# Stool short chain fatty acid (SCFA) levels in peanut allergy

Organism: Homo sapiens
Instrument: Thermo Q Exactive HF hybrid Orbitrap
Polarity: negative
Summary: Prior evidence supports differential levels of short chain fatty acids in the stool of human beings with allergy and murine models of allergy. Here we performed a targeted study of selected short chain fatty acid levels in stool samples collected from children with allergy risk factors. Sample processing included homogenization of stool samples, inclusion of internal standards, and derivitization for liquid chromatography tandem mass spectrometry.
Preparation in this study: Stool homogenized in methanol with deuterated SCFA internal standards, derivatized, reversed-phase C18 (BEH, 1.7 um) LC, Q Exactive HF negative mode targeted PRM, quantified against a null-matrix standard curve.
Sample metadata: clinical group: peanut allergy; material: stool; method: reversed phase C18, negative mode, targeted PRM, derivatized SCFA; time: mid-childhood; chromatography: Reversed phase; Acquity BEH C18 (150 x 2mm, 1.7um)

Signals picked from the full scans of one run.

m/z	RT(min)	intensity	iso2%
271.191	10.72	6.4e3	-
325.290	10.72	1.9e4	-
381.135	10.73	1.9e4	-
421.226	10.73	1.1e4	-
185.117	10.73	8.1e3	-
370.141	10.73	6.8e3	-
286.969	10.73	6.3e3	-
287.222	10.73	1.4e4	-
335.147	10.73	1.2e4	-
248.899	10.73	8.6e3	-
381.152	10.73	6.5e3	-
305.917	10.73	6.4e3	-
410.170	10.74	1.0e4	-
209.935	10.74	6.2e3	-
373.149	10.74	6.1e3	-
215.164	10.74	1.3e4	-
338.197	10.74	8.3e3	-
292.986	10.74	6.5e3	-
187.941	10.74	6.4e3	-
313.115	10.74	1.7e4	-
215.092	10.74	7.7e3	-
286.096	10.75	1.3e4	-
420.906	10.75	6.3e3	-
345.206	10.75	1.1e4	-
439.140	10.75	9.9e3	-
283.137	10.75	6.6e3	-
159.101	10.76	6.9e3	-
315.181	10.77	1.1e4	-
297.245	10.77	1.8e4	-
325.080	10.78	2.0e4	-
444.890	10.78	6.8e3	-
323.150	10.79	2.5e4	-
436.198	10.79	9.1e3	-
292.870	10.79	8.7e3	-
482.204	10.79	2.6e4	-
425.161	10.79	1.2e4	-
425.125	10.79	8.2e3	-
399.137	10.79	8.1e3	-
343.174	10.80	2.4e4	-
320.903	10.80	9.1e3	-
325.111	10.80	8.7e3	-
162.018	10.80	7.1e3	-
449.122	10.80	6.6e3	-
219.949	10.80	6.2e3	-
297.061	10.80	2.4e4	-
215.009	10.80	2.3e4	-
339.127	10.80	8.3e3	-
395.177	10.80	8.0e3	-
287.186	10.80	6.8e3	-
459.884	10.80	6.4e3	-
381.135	10.81	2.0e4	-
483.332	10.81	1.8e4	-
388.891	10.81	8.9e3	-
223.901	10.81	8.1e3	-
325.900	10.81	6.5e3	-
385.938	10.81	6.4e3	-
181.015	10.82	8.0e3	-
387.181	10.82	6.4e3	-
325.288	10.82	2.0e4	-
343.079	10.82	1.3e4	-
342.146	10.83	7.4e3	-
190.946	10.83	1.9e4	-
266.947	10.83	1.3e4	-
259.191	10.83	8.4e3	-
194.905	10.83	8.3e3	-
485.069	10.83	7.1e3	-
297.246	10.84	3.0e4	-
299.062	10.84	2.1e4	-
323.993	10.84	8.0e3	-
256.846	10.84	7.7e3	-
294.985	10.84	7.5e3	-
259.816	10.84	7.2e3	-
356.923	10.84	6.5e3	-
377.140	10.84	6.2e3	-
453.127	10.84	6.2e3	-
168.835	10.84	1.1e4	-
272.044	10.85	2.4e4	-
255.121	10.85	9.3e3	-
215.092	10.85	7.3e3	-
219.845	10.85	6.9e3	-
234.157	10.85	6.4e3	-
371.124	10.85	6.1e3	-
170.832	10.85	1.5e4	-
274.041	10.85	9.9e3	-
187.873	10.85	7.5e3	-
409.145	10.85	6.7e3	-
356.229	10.86	1.5e4	-
351.123	10.86	1.3e4	-
305.118	10.86	9.1e3	-
253.903	10.86	8.3e3	-
199.097	10.86	7.2e3	-
286.210	10.86	7.1e3	-
341.129	10.86	1.8e4	-
271.191	10.86	1.5e4	-
239.128	10.86	1.0e4	-
174.001	10.86	9.1e3	-
464.276	10.86	8.2e3	-
358.112	10.86	7.9e3	-
360.857	10.86	7.0e3	-
180.929	10.87	8.3e3	-
229.180	10.87	8.2e3	-
351.088	10.87	7.5e3	-
216.853	10.87	6.9e3	-
172.829	10.87	6.8e3	-
209.935	10.87	6.7e3	-
379.233	10.87	6.3e3	-
324.139	10.87	2.1e4	-
314.110	10.87	1.3e4	-
287.223	10.87	9.7e3	-
221.902	10.87	8.4e3	-
496.101	10.87	7.3e3	-
265.030	10.87	6.4e3	-
254.905	10.87	6.4e3	-
357.155	10.87	6.4e3	-
278.133	10.88	2.1e4	-
269.139	10.88	6.1e3	-
408.154	10.89	7.6e3	-
398.886	10.89	7.2e3	-
482.204	10.89	6.7e3	-
385.169	10.89	2.6e4	-
475.138	10.89	8.2e3	-
444.890	10.89	7.5e3	-
485.069	10.89	9.2e3	-
475.189	10.90	1.0e4	-
257.175	10.90	1.0e4	-
343.139	10.90	9.6e3	-
273.918	10.90	7.3e3	-
481.145	10.90	2.0e4	-
333.129	10.90	1.3e4	-
203.055	10.90	7.9e3	-
336.855	10.90	7.1e3	-
475.128	10.90	6.6e3	-
358.112	10.91	8.5e3	-
166.050	10.91	7.3e3	-
403.878	10.91	6.1e3	-
169.049	10.91	7.4e3	-
321.153	10.92	8.1e3	-
403.129	10.92	7.2e3	-
409.145	10.92	6.5e3	-
368.139	10.92	6.5e3	-
333.135	10.93	8.0e3	-
320.871	10.93	7.3e3	-
223.901	10.93	6.1e3	-
370.141	10.93	6.1e3	-
495.317	10.93	7.5e3	-
292.987	10.93	6.9e3	-
356.923	10.93	6.3e3	-
335.051	10.94	2.3e4	-
255.160	10.94	1.7e4	-
361.063	10.94	8.1e3	-
242.033	10.95	1.6e4	-
209.920	10.95	6.2e3	-
359.171	10.95	3.1e4	-
219.949	10.95	7.4e3	-
216.853	10.96	6.6e3	-
277.906	10.96	6.2e3	-
367.906	10.97	6.2e3	-
432.090	10.98	1.8e4	-
